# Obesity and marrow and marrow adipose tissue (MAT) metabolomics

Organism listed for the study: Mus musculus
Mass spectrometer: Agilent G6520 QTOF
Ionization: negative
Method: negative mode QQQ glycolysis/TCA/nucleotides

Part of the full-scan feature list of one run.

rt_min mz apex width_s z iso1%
9.23 250.837 1.2e3 56 - -
9.25 317.094 8.9e2 13 - -
9.26 176.985 1.7e3 123 - -
9.26 177.039 1.1e3 9 - -
9.28 430.979 8.1e2 55 - -
9.30 330.982 1.2e3 31 - -
9.31 241.220 1.3e3 83 - -
9.31 538.963 1.2e3 12 - -
9.31 154.882 1.1e3 30 - -
9.31 180.996 9.2e2 13 - -
9.35 280.987 9.2e2 69 - -
9.38 209.068 1.1e3 68 - -
9.38 193.052 1.1e3 9 - -
9.38 198.956 9.8e2 14 - -
9.40 165.043 1.5e3 11 - -
9.40 269.250 9.2e2 38 - -
9.40 195.034 8.2e2 11 - -
9.41 180.993 9.7e2 21 - -
9.43 250.838 9.2e2 36 - -
9.46 116.967 1.8e3 154 - -
9.46 132.920 1.0e3 83 - -
9.46 311.172 9.6e2 102 - -
9.48 326.025 1.1e3 10 - -
9.50 253.017 9.9e2 9 - -
9.50 390.131 9.6e2 17 - -
9.50 257.932 8.4e2 10 - -
9.51 389.123 1.6e3 69 - -
9.51 119.023 1.1e3 9 - -
9.51 275.056 8.7e2 22 - -
9.55 235.001 9.3e2 94 - -
9.56 290.905 9.0e2 18 - -
9.56 248.840 8.0e2 32 - -
9.58 193.056 1.4e3 59 - -
9.63 233.047 1.4e3 11 - -
9.63 289.912 9.9e2 147 - -
9.64 503.278 8.7e2 42 - -
9.66 253.222 9.1e2 30 - -
9.66 317.091 8.5e2 4 - -
9.68 174.959 1.7e3 11 - -
9.68 329.094 1.2e3 8 - -
9.71 297.028 8.6e2 8 - -
9.71 290.071 8.5e2 31 - -
9.78 128.033 8.7e2 31 - -
9.78 234.999 8.4e2 34 - -
9.79 281.251 1.1e3 72 - -
9.79 128.037 8.2e2 15 - -
9.81 250.042 1.2e3 14 - -
9.84 372.136 8.5e2 23 - -
9.86 227.204 1.6e3 162 - -
9.88 230.919 8.1e2 49 - -
9.88 501.261 8.1e2 36 - -
9.89 330.978 1.5e3 25 - -
9.91 194.909 2.0e3 61 - -
9.93 119.021 1.3e3 23 - -
9.93 275.108 8.8e2 5 - -
9.98 341.037 1.2e3 40 - -
9.98 223.050 1.0e3 14 - -
9.99 317.096 1.0e3 19 - -
9.99 195.037 8.3e2 28 - -
10.01 515.282 8.5e2 46 - -
10.03 275.055 8.3e2 16 - -
10.04 402.998 1.0e3 53 - -
10.06 501.271 9.2e2 6 - -
10.08 270.800 1.0e3 23 - -
10.09 276.053 1.8e3 112 1 28
10.11 489.282 1.1e3 41 - -
10.11 317.091 1.0e3 7 - -
10.11 253.019 1.0e3 10 - -
10.11 486.254 9.9e2 49 - -
10.11 297.032 9.1e2 45 - -
10.11 132.870 8.2e2 35 - -
10.13 256.856 1.0e3 22 - -
10.13 372.136 7.9e2 7 - -
10.18 391.126 8.1e2 11 - -
10.19 331.103 1.5e3 41 - -
10.19 461.276 1.1e3 18 - -
10.21 268.904 1.4e3 49 - -
10.23 250.041 1.1e3 9 - -
10.23 132.920 8.3e2 21 - -
10.26 388.137 1.3e3 52 - -
10.27 233.043 1.2e3 11 - -
10.29 486.252 1.0e3 8 - -
10.29 245.090 8.0e2 18 - -
10.31 292.894 1.6e3 122 - -
10.31 177.039 1.0e3 16 - -
10.31 330.086 8.3e2 25 - -
10.36 502.259 8.6e2 15 - -
10.37 316.064 2.0e3 7 - -
10.39 290.908 1.0e3 59 - -
10.39 275.059 9.2e2 17 - -
10.41 517.279 8.0e2 15 - -
10.42 209.067 1.0e3 59 - -
10.46 132.869 8.7e2 11 - -
10.49 253.013 1.4e3 13 - -
10.49 180.996 7.9e2 26 - -
10.51 250.042 1.4e3 16 - -
10.52 304.066 1.6e3 94 1 31
10.52 330.979 1.2e3 24 - -
10.52 367.068 9.7e2 21 - -
10.52 234.997 8.2e2 25 - -
